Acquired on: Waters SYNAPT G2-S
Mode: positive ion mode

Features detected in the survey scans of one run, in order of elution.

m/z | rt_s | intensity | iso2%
197.125 | 334 | 1.6e2 | -
136.915 | 334 | 9.5e1 | -
183.108 | 334 | 2.4e2 | -
208.939 | 334 | 1.3e2 | -
180.097 | 335 | 1.6e2 | -
111.084 | 335 | 1.6e2 | -
229.139 | 335 | 1.3e2 | -
192.937 | 335 | 1.2e2 | -
177.121 | 335 | 1.2e2 | -
135.986 | 335 | 1.1e2 | -
126.980 | 335 | 1.0e2 | -
127.974 | 335 | 1.9e2 | -
130.959 | 336 | 3.8e2 | -
122.054 | 336 | 2.0e2 | -
187.122 | 336 | 1.8e2 | -
134.936 | 336 | 1.6e2 | -
156.955 | 336 | 1.6e2 | -
183.105 | 336 | 1.1e2 | -
200.141 | 336 | 4.4e2 | -
231.116 | 336 | 2.5e2 | -
100.924 | 336 | 1.8e2 | -
118.079 | 336 | 1.6e2 | -
138.984 | 336 | 1.6e2 | -
218.105 | 336 | 1.8e2 | -
179.060 | 336 | 1.3e2 | -
136.106 | 336 | 1.2e2 | -
179.101 | 336 | 7.2e1 | -
90.969 | 337 | 1.7e2 | -
124.949 | 337 | 1.4e2 | -
130.061 | 337 | 1.3e2 | -
166.951 | 337 | 1.1e2 | -
194.114 | 337 | 2.7e2 | -
172.971 | 337 | 1.6e2 | -
159.109 | 337 | 1.2e2 | -
208.937 | 338 | 9.8e1 | -
181.981 | 338 | 9.4e1 | -
98.968 | 338 | 7.1e1 | -
195.997 | 338 | 6.2e1 | -
142.959 | 338 | 2.3e2 | -
194.002 | 338 | 1.6e2 | -
219.895 | 338 | 1.3e2 | -
143.953 | 338 | 9.7e1 | -
133.058 | 338 | 9.4e1 | -
301.076 | 339 | 3.6e2 | -
209.924 | 339 | 1.9e2 | -
136.069 | 339 | 8.0e1 | -
141.930 | 340 | 1.2e2 | -
284.294 | 340 | 8.6e1 | -
140.994 | 342 | 1.9e2 | -
229.137 | 342 | 1.3e2 | -
100.925 | 342 | 1.2e2 | -
145.029 | 342 | 1.2e2 | -
157.997 | 343 | 1.8e2 | -
141.977 | 343 | 1.8e2 | -
275.046 | 343 | 2.4e2 | -
317.049 | 343 | 1.6e2 | -
191.913 | 343 | 1.1e2 | -
214.914 | 344 | 4.1e2 | -
190.930 | 344 | 3.0e2 | -
181.103 | 344 | 2.7e2 | -
182.957 | 344 | 2.5e2 | -
293.109 | 344 | 1.5e2 | -
429.252 | 344 | 1.4e2 | -
111.963 | 344 | 1.2e2 | -
111.086 | 344 | 9.1e1 | -
161.008 | 344 | 2.1e2 | -
258.886 | 344 | 1.6e2 | -
167.911 | 344 | 1.4e2 | -
136.915 | 344 | 1.3e2 | -
139.958 | 344 | 1.0e2 | -
174.122 | 344 | 9.1e1 | -
166.952 | 345 | 1.8e2 | -
301.070 | 345 | 1.8e2 | -
177.124 | 345 | 1.6e2 | -
192.944 | 345 | 3.2e2 | -
114.963 | 345 | 2.9e2 | -
309.186 | 345 | 1.1e2 | -
190.928 | 346 | 3.4e2 | -
214.136 | 346 | 2.0e2 | -
195.117 | 346 | 1.6e2 | -
127.972 | 346 | 1.3e2 | -
152.974 | 346 | 1.2e2 | -
225.105 | 346 | 2.4e2 | -
138.957 | 346 | 1.5e2 | -
429.243 | 346 | 1.4e2 | -
82.007 | 346 | 1.2e2 | -
218.102 | 346 | 1.2e2 | -
225.108 | 347 | 1.8e2 | -
183.958 | 347 | 1.3e2 | -
194.112 | 347 | 3.2e2 | -
231.115 | 347 | 1.6e2 | -
236.934 | 347 | 1.4e2 | -
110.002 | 347 | 1.3e2 | -
136.106 | 347 | 1.3e2 | -
98.963 | 347 | 8.1e1 | -
158.091 | 348 | 4.4e2 | -
126.965 | 348 | 2.7e2 | -
166.953 | 348 | 1.9e2 | -
111.961 | 348 | 1.9e2 | -
161.006 | 348 | 1.6e2 | -
383.261 | 348 | 1.3e2 | -
227.085 | 348 | 9.6e1 | -
172.971 | 349 | 2.3e2 | -
103.949 | 349 | 1.8e2 | -
140.061 | 349 | 1.6e2 | -
275.051 | 349 | 1.4e2 | -
175.108 | 349 | 7.0e1 | -
97.985 | 349 | 2.3e2 | -
157.998 | 349 | 1.4e2 | -
230.887 | 350 | 4.2e2 | -
211.090 | 350 | 2.3e2 | -
201.884 | 350 | 2.0e2 | -
218.927 | 350 | 1.4e2 | -
187.122 | 350 | 1.4e2 | -
133.057 | 350 | 1.3e2 | -
156.956 | 350 | 1.2e2 | -
328.235 | 351 | 3.0e2 | -
181.928 | 351 | 2.4e2 | -
140.961 | 351 | 2.0e2 | -
245.098 | 351 | 1.9e2 | -
133.079 | 351 | 1.0e2 | -
367.265 | 351 | 8.3e1 | -
112.960 | 351 | 1.6e2 | -
195.117 | 351 | 1.6e2 | -
124.950 | 351 | 1.6e2 | -
97.954 | 351 | 1.3e2 | -
135.985 | 351 | 1.2e2 | -
179.915 | 351 | 1.1e2 | -
258.881 | 351 | 8.7e1 | -
283.173 | 352 | 4.7e2 | -
231.118 | 352 | 4.6e2 | -
136.925 | 352 | 3.1e2 | -
321.125 | 352 | 2.4e2 | -
215.085 | 352 | 2.1e2 | -
190.932 | 352 | 2.0e2 | -
191.939 | 352 | 1.9e2 | -
181.103 | 352 | 1.3e2 | -
115.955 | 352 | 8.6e1 | -
144.075 | 352 | 3.6e2 | -
126.965 | 352 | 3.4e2 | -
142.960 | 354 | 2.6e2 | -
171.146 | 354 | 2.2e2 | -
127.973 | 354 | 2.2e2 | -
181.102 | 354 | 2.1e2 | -
137.960 | 354 | 1.6e2 | -
143.953 | 354 | 1.6e2 | -
131.945 | 354 | 1.5e2 | -
111.085 | 354 | 1.2e2 | -
144.987 | 354 | 1.1e2 | -
90.969 | 355 | 1.6e2 | -
247.889 | 355 | 1.5e2 | -
179.061 | 355 | 1.2e2 | -
158.955 | 355 | 1.1e2 | -
156.036 | 355 | 3.2e2 | -
172.128 | 355 | 2.4e2 | -
312.329 | 356 | 2.7e2 | -
131.924 | 356 | 1.8e2 | -
199.175 | 356 | 1.6e2 | -
82.006 | 356 | 1.5e2 | -
105.027 | 356 | 1.5e2 | -
204.113 | 356 | 8.6e1 | -
116.969 | 356 | 2.7e2 | -
140.991 | 356 | 1.1e2 | -
116.021 | 356 | 6.4e1 | -
192.155 | 357 | 3.9e2 | -
114.085 | 357 | 3.0e2 | -
225.108 | 357 | 2.2e2 | -
236.934 | 357 | 1.4e2 | -
93.968 | 357 | 6.5e1 | -
174.146 | 357 | 9.6e1 | -
301.073 | 358 | 3.2e2 | -
208.943 | 358 | 2.0e2 | -
225.104 | 358 | 1.9e2 | -
187.122 | 358 | 1.6e2 | -
214.137 | 358 | 3.0e2 | -
317.050 | 358 | 2.1e2 | -
305.154 | 358 | 1.5e2 | -
95.967 | 358 | 1.4e2 | -
283.177 | 358 | 9.9e1 | -
192.141 | 359 | 2.1e2 | -
230.887 | 360 | 2.9e2 | -
166.954 | 360 | 1.1e2 | -
219.893 | 360 | 9.3e1 | -
183.108 | 360 | 2.8e2 | -
177.942 | 360 | 1.6e2 | -
103.948 | 360 | 1.2e2 | -
258.884 | 360 | 1.1e2 | -
169.083 | 360 | 7.2e1 | -
195.909 | 361 | 4.0e2 | -
209.923 | 361 | 2.2e2 | -
138.964 | 361 | 2.0e2 | -
184.986 | 361 | 1.6e2 | -
170.091 | 361 | 1.3e2 | -
217.855 | 361 | 7.0e1 | -
125.980 | 361 | 4.5e2 | -
161.006 | 361 | 2.9e2 | -
429.244 | 361 | 2.2e2 | -
145.029 | 361 | 1.4e2 | -
124.950 | 362 | 1.6e2 | -
207.982 | 362 | 1.6e2 | -
138.984 | 362 | 1.9e2 | -
229.100 | 362 | 1.3e2 | -
131.924 | 362 | 1.3e2 | -
414.273 | 362 | 6.5e1 | -
98.980 | 363 | 1.2e2 | -
200.141 | 363 | 4.6e2 | -
194.112 | 363 | 4.1e2 | -
142.955 | 363 | 2.0e2 | -
222.123 | 363 | 1.3e2 | -
109.963 | 364 | 1.6e2 | -
181.105 | 364 | 1.1e2 | -
429.249 | 364 | 9.0e1 | -
181.928 | 365 | 3.4e2 | -
190.929 | 365 | 2.9e2 | -
135.073 | 365 | 1.8e2 | -
143.952 | 365 | 1.2e2 | -
94.959 | 365 | 2.7e2 | -
140.062 | 365 | 2.6e2 | -
223.902 | 365 | 1.1e2 | -
104.001 | 365 | 3.8e2 | -
192.944 | 365 | 3.8e2 | -
229.137 | 365 | 2.0e2 | -
136.924 | 365 | 1.9e2 | -
199.177 | 365 | 1.5e2 | -
284.293 | 365 | 1.3e2 | -
157.997 | 365 | 1.2e2 | -
163.034 | 365 | 1.1e2 | -
161.090 | 367 | 1.9e2 | -
317.051 | 367 | 8.8e1 | -
201.881 | 368 | 1.6e2 | -
281.098 | 368 | 1.5e2 | -
172.970 | 368 | 1.4e2 | -
101.934 | 368 | 8.9e1 | -
284.236 | 368 | 2.6e2 | -
114.964 | 368 | 2.6e2 | -
174.144 | 368 | 2.4e2 | -
184.880 | 368 | 1.6e2 | -
135.985 | 368 | 1.4e2 | -
182.957 | 369 | 3.0e2 | -
136.916 | 369 | 1.3e2 | -
309.189 | 369 | 1.3e2 | -
225.108 | 369 | 1.1e2 | -
177.119 | 369 | 9.2e1 | -
230.887 | 369 | 2.5e2 | -
243.116 | 369 | 1.8e2 | -
223.090 | 369 | 9.6e1 | -
156.036 | 370 | 2.9e2 | -
201.105 | 370 | 1.8e2 | -
429.244 | 370 | 1.2e2 | -
125.100 | 370 | 9.5e1 | -
413.272 | 370 | 2.6e2 | -
130.002 | 370 | 1.6e2 | -
138.958 | 370 | 1.2e2 | -
133.079 | 370 | 1.2e2 | -
174.124 | 370 | 1.1e2 | -
117.928 | 370 | 7.7e1 | -
372.263 | 371 | 3.3e2 | -
181.929 | 371 | 2.8e2 | -
156.957 | 371 | 1.9e2 | -
135.038 | 371 | 7.8e1 | -
183.106 | 372 | 1.9e2 | -
209.977 | 372 | 1.3e2 | -
192.142 | 372 | 1.2e2 | -
140.991 | 372 | 1.2e2 | -
194.950 | 372 | 1.2e2 | -
100.924 | 372 | 8.8e1 | -
365.163 | 372 | 4.2e2 | -
177.108 | 372 | 1.4e2 | -
215.085 | 372 | 5.9e1 | -
344.232 | 373 | 1.7e2 | -
156.039 | 373 | 2.5e2 | -
229.100 | 373 | 2.2e2 | -
114.959 | 373 | 1.5e2 | -
130.153 | 374 | 1.5e2 | -
118.059 | 374 | 1.5e2 | -
312.324 | 374 | 1.5e2 | -
144.074 | 374 | 1.7e2 | -
99.962 | 374 | 1.7e2 | -
140.996 | 374 | 1.5e2 | -
150.121 | 374 | 1.3e2 | -
92.960 | 374 | 1.2e2 | -
281.100 | 374 | 1.0e2 | -
167.063 | 374 | 8.0e1 | -
157.078 | 375 | 3.9e2 | -
112.949 | 375 | 3.4e2 | -
95.966 | 375 | 1.8e2 | -
222.955 | 375 | 1.2e2 | -
320.208 | 375 | 9.3e1 | -
170.091 | 375 | 2.0e2 | -
227.087 | 375 | 1.4e2 | -
231.120 | 376 | 3.6e2 | -
166.953 | 376 | 2.2e2 | -
97.985 | 376 | 1.8e2 | -
293.109 | 376 | 1.5e2 | -
201.880 | 376 | 1.3e2 | -
224.907 | 376 | 6.4e1 | -
156.036 | 376 | 3.2e2 | -
214.137 | 376 | 2.2e2 | -
282.221 | 376 | 1.8e2 | -
131.945 | 376 | 1.5e2 | -
105.027 | 376 | 1.2e2 | -
122.053 | 377 | 2.2e2 | -
197.124 | 377 | 2.0e2 | -
363.165 | 377 | 1.7e2 | -
223.091 | 377 | 1.5e2 | -
124.081 | 377 | 9.7e1 | -
184.987 | 377 | 1.9e2 | -
123.073 | 377 | 1.3e2 | -
100.925 | 377 | 1.2e2 | -
124.949 | 377 | 1.1e2 | -
105.997 | 377 | 7.7e1 | -
191.936 | 378 | 3.3e2 | -
195.117 | 378 | 1.7e2 | -
88.974 | 378 | 1.2e2 | -
147.075 | 378 | 9.1e1 | -
173.074 | 380 | 4.6e2 | -
142.960 | 380 | 2.7e2 | -
140.960 | 380 | 1.4e2 | -
161.090 | 380 | 2.6e2 | -
89.934 | 380 | 1.1e2 | -
219.894 | 380 | 1.0e2 | -
182.129 | 380 | 9.3e1 | -
102.947 | 380 | 8.3e1 | -
275.143 | 380 | 7.1e1 | -
209.924 | 381 | 2.5e2 | -
289.123 | 381 | 9.6e1 | -
140.989 | 381 | 6.5e1 | -
429.248 | 382 | 2.0e2 | -
183.109 | 383 | 4.5e2 | -
145.029 | 383 | 2.6e2 | -
209.977 | 383 | 1.8e2 | -
247.891 | 383 | 1.2e2 | -
109.962 | 383 | 1.1e2 | -
138.959 | 383 | 1.8e2 | -
177.943 | 383 | 1.8e2 | -
245.133 | 383 | 1.7e2 | -
117.928 | 383 | 9.3e1 | -
136.925 | 384 | 1.6e2 | -
172.971 | 384 | 1.5e2 | -
112.960 | 384 | 1.0e2 | -
158.090 | 384 | 2.3e2 | -
142.960 | 384 | 1.7e2 | -
140.061 | 384 | 1.6e2 | -
197.126 | 384 | 1.5e2 | -
179.101 | 384 | 8.5e1 | -
118.080 | 385 | 1.3e2 | -
170.092 | 385 | 1.2e2 | -
168.948 | 385 | 6.4e1 | -
236.937 | 385 | 1.8e2 | -
187.122 | 385 | 1.4e2 | -
184.988 | 385 | 1.2e2 | -
144.986 | 385 | 1.1e2 | -
173.072 | 386 | 2.4e2 | -
171.143 | 386 | 2.1e2 | -
172.128 | 386 | 1.5e2 | -
144.074 | 386 | 1.6e2 | -
194.113 | 387 | 2.9e2 | -
114.085 | 387 | 1.8e2 | -
183.108 | 388 | 2.8e2 | -
231.120 | 388 | 2.5e2 | -
179.060 | 388 | 1.8e2 | -
218.923 | 388 | 1.3e2 | -
157.997 | 388 | 1.3e2 | -
220.932 | 388 | 8.9e1 | -
171.094 | 389 | 4.2e2 | -
125.979 | 389 | 3.9e2 | -
416.292 | 389 | 2.1e2 | -
115.957 | 389 | 1.9e2 | -
161.007 | 389 | 1.7e2 | -
161.090 | 389 | 1.5e2 | -
172.132 | 389 | 9.0e1 | -
201.108 | 389 | 6.1e1 | -
388.261 | 389 | 4.2e2 | -
173.075 | 389 | 4.1e2 | -
135.074 | 389 | 2.2e2 | -
163.033 | 389 | 1.6e2 | -
172.970 | 389 | 1.6e2 | -
327.201 | 389 | 1.4e2 | -
155.064 | 389 | 1.0e2 | -
179.102 | 389 | 8.8e1 | -
133.081 | 390 | 2.2e2 | -
110.002 | 390 | 1.3e2 | -
174.121 | 390 | 9.7e1 | -
55.928 | 390 | 9.3e1 | -
140.962 | 393 | 1.6e2 | -
97.954 | 393 | 1.6e2 | -
124.081 | 393 | 1.5e2 | -
138.958 | 393 | 1.1e2 | -
367.267 | 393 | 7.3e1 | -
229.100 | 394 | 2.3e2 | -
309.937 | 394 | 1.1e2 | -
125.049 | 394 | 1.0e2 | -
174.180 | 394 | 2.9e2 | -
207.981 | 394 | 1.2e2 | -
98.978 | 395 | 1.2e2 | -
95.967 | 395 | 1.1e2 | -
218.103 | 395 | 1.1e2 | -
149.017 | 396 | 2.7e2 | -
199.147 | 396 | 2.4e2 | -
158.956 | 396 | 1.6e2 | -
